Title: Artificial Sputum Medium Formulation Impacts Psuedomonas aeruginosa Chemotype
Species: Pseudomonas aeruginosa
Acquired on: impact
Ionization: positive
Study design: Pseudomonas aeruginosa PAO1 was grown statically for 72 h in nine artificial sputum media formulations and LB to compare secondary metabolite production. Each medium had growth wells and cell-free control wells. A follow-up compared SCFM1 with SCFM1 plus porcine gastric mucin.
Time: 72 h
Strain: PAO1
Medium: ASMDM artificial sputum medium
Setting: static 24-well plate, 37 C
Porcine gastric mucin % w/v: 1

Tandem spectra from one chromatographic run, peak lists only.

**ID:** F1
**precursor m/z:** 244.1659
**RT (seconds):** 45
# M/Z	Height
70.0634	3
98.9729	3
99.0425	3
100.9800	3
101.0055	5
102.0001	3
103.9731	5
107.0602	3
110.0266	13
116.0696	3
117.0554	6
117.9957	3
120.0802	30
124.0411	3
127.0503	100
128.0528	5
129.1031	3
130.0858	3
131.0856	4
142.0579	4
143.0824	4
143.1257	6
145.0084	5
146.0811	3
148.0763	3
159.0682	3
163.0194	8
164.9978	3
167.0876	3
172.0779	8
183.0092	4
186.0870	3
195.1085	3
198.1304	3
244.1685	3

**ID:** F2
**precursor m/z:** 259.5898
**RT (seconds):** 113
# M/Z	Height
84.0441	3
86.0962	6
88.0365	3
96.0458	2
98.9748	100
116.9512	2
116.9846	20
117.9886	2
120.0818	4
130.0886	2
132.0821	3
133.9553	3
136.0631	3
140.0011	4
142.0509	3
146.0732	3
147.0754	2
150.9806	5
155.9759	13
157.0765	2
158.9953	12
161.0136	3
170.0591	3
173.0945	2
174.9946	3
175.1173	9
176.9893	2
177.0078	6
177.0393	3
182.9702	3
198.9851	4
204.9689	2
213.1335	2
223.0864	4
235.1170	2
235.1552	2

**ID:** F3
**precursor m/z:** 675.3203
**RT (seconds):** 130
# M/Z	Height
70.0636	4
86.0962	4
120.0637	5
185.0926	23
187.1445	3
213.0861	45
214.0896	6
215.1382	4
217.0836	4
229.1539	4
231.1009	9
245.0761	15
249.1091	10
314.1331	5
324.1204	3
328.1164	3
342.1291	56
343.1307	9
344.1356	5
346.1242	7
360.1400	5
364.1381	5
389.1759	3
443.1793	15
444.1857	5
461.1874	100
462.1903	34
463.1953	7
528.7762	3
538.2486	3
556.2543	4
557.2630	5
562.2368	7
563.2488	3
657.3112	4
675.3226	16

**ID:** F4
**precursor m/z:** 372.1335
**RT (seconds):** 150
# M/Z	Height
84.0802	3
86.0956	6
98.9749	3
102.0538	4
116.0711	3
129.1055	6
132.1036	3
136.0747	3
156.0802	3
158.1166	3
162.0926	2
182.0836	9
183.0961	3
185.0967	3
187.1435	2
197.0682	5
209.0671	3
209.0932	4
210.0787	57
210.1140	2
211.0861	100
212.0902	15
216.1259	2
217.1683	2
221.0671	2
223.0871	22
224.0907	6
228.0502	2
237.1300	3
239.0809	2
240.1411	2
252.0923	2
263.0834	2
264.1343	2
291.1466	2
372.1332	67

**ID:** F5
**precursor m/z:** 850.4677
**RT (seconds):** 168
# M/Z	Height
157.1340	3
199.1090	3
213.1232	82
214.1272	14
227.1032	10
299.1733	4
326.2079	4
341.1451	37
342.1505	9
358.1722	9
359.1751	4
412.1858	3
412.2534	4
426.2342	23
437.2042	4
440.2497	4
454.2299	44
455.2330	19
497.2726	4
508.2431	14
525.2669	32
526.2725	11
551.2818	8
610.3555	13
611.3644	4
620.3461	4
621.3221	9
622.3290	6
638.3513	100
639.3541	29
640.3587	11
666.3466	24
667.3538	9
735.4096	6
736.4128	4
850.4681	37

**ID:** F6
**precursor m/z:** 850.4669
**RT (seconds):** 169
# M/Z	Height
213.1225	100
214.1275	10
227.1026	13
299.1743	3
326.2101	6
341.1447	39
342.1480	4
358.1717	10
359.1787	3
385.1729	3
412.1832	3
426.2343	15
427.2415	4
437.2045	5
454.2295	56
455.2321	12
456.2376	3
497.2752	4
508.2415	5
509.2440	3
525.2662	28
526.2690	10
527.2698	3
551.2801	4
610.3563	9
611.3586	2
621.3276	10
622.3269	6
638.3497	81
639.3533	31
640.3572	6
666.3429	20
667.3499	12
735.4070	7
736.4181	3
850.4694	28

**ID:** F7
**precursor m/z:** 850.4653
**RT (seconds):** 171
# M/Z	Height
116.0693	7
211.1438	4
213.1225	90
214.1261	16
227.1032	15
299.1689	4
326.2072	5
341.1456	46
342.1507	4
358.1734	14
412.2576	3
426.2354	22
427.2393	4
438.2076	3
454.2286	72
455.2301	14
480.2504	4
497.2714	6
498.2760	4
508.2418	7
509.2438	6
525.2667	36
526.2701	9
551.2861	6
610.3575	11
621.3245	9
622.3270	7
638.3500	100
639.3551	36
640.3609	7
666.3467	31
667.3495	11
668.3469	6
735.4055	3
736.4049	6
850.4661	38

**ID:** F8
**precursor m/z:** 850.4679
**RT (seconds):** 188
# M/Z	Height
86.0961	4
157.1363	6
199.1084	5
213.1228	100
214.1254	15
227.1021	14
299.1709	7
341.1458	37
342.1530	7
358.1671	10
359.1712	4
409.2081	7
410.2118	4
426.2381	28
438.1975	4
454.2311	44
455.2291	15
497.2781	5
508.2351	7
509.2498	5
523.2893	7
525.2670	28
526.2719	16
552.2682	4
610.3505	5
611.3604	4
621.3240	20
622.3214	7
638.3516	85
639.3499	28
640.3538	4
666.3427	35
667.3535	10
735.4086	9
792.3239	4
850.4684	30

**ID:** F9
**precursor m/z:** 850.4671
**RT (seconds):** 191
# M/Z	Height
70.0644	4
199.1090	7
213.1235	88
214.1252	9
227.1031	9
299.1709	3
326.2135	3
327.2067	4
341.1469	43
342.1460	6
358.1723	12
385.1702	4
412.1807	4
426.2367	17
437.2074	4
454.2309	68
455.2307	13
456.2339	4
480.2440	4
497.2738	9
508.2416	8
509.2471	4
525.2660	32
526.2704	13
551.2855	4
593.3311	4
610.3613	11
621.3235	16
622.3255	8
638.3514	100
639.3516	27
640.3585	9
666.3466	34
667.3417	8
735.4048	9
850.4675	28

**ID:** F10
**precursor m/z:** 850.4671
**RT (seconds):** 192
# M/Z	Height
70.0638	3
200.1393	3
211.1447	4
213.1229	79
214.1247	11
227.1014	10
299.1718	4
313.1502	4
326.2066	4
341.1454	39
342.1514	8
358.1727	16
426.2373	20
437.2005	3
454.2292	61
455.2320	16
456.2367	4
508.2419	8
525.2689	28
526.2714	9
551.2799	9
552.2825	4
593.3338	5
610.3582	14
611.3574	6
621.3261	14
622.3311	9
638.3516	100
639.3550	25
640.3563	6
666.3470	33
667.3501	9
668.3538	3
735.4053	8
736.4081	4
850.4677	25

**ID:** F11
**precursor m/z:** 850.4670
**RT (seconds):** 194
# M/Z	Height
116.0695	5
213.1233	89
214.1257	5
227.1027	11
313.1539	4
326.2069	4
341.1450	37
342.1451	6
358.1730	10
385.1681	5
412.1891	3
412.2539	3
426.2348	21
427.2392	6
436.2177	4
437.2035	6
440.2516	3
454.2313	63
455.2356	16
497.2751	5
508.2409	10
509.2437	6
525.2672	33
526.2698	9
527.2756	4
551.2808	5
610.3575	14
621.3230	15
622.3280	7
638.3501	100
639.3538	36
640.3575	10
666.3474	30
667.3494	9
735.4009	6
850.4653	27

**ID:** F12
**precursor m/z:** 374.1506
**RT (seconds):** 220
# M/Z	Height
97.0793	5
106.0642	6
123.0788	4
128.0732	5
141.1102	7
147.0797	4
149.0606	5
154.1236	5
168.0690	6
169.0938	5
170.9989	5
175.0599	6
179.0589	4
182.0840	7
182.9035	5
192.0811	5
206.0712	5
209.0713	100
210.0775	43
211.0871	41
212.0892	14
224.1041	4
225.1612	5
240.1997	5
248.1482	5
253.0491	7
256.9643	10
258.1676	7
268.0984	4
274.9737	8
296.1403	5
298.0915	5
325.0463	6
325.0865	6
331.1530	5
372.1349	12
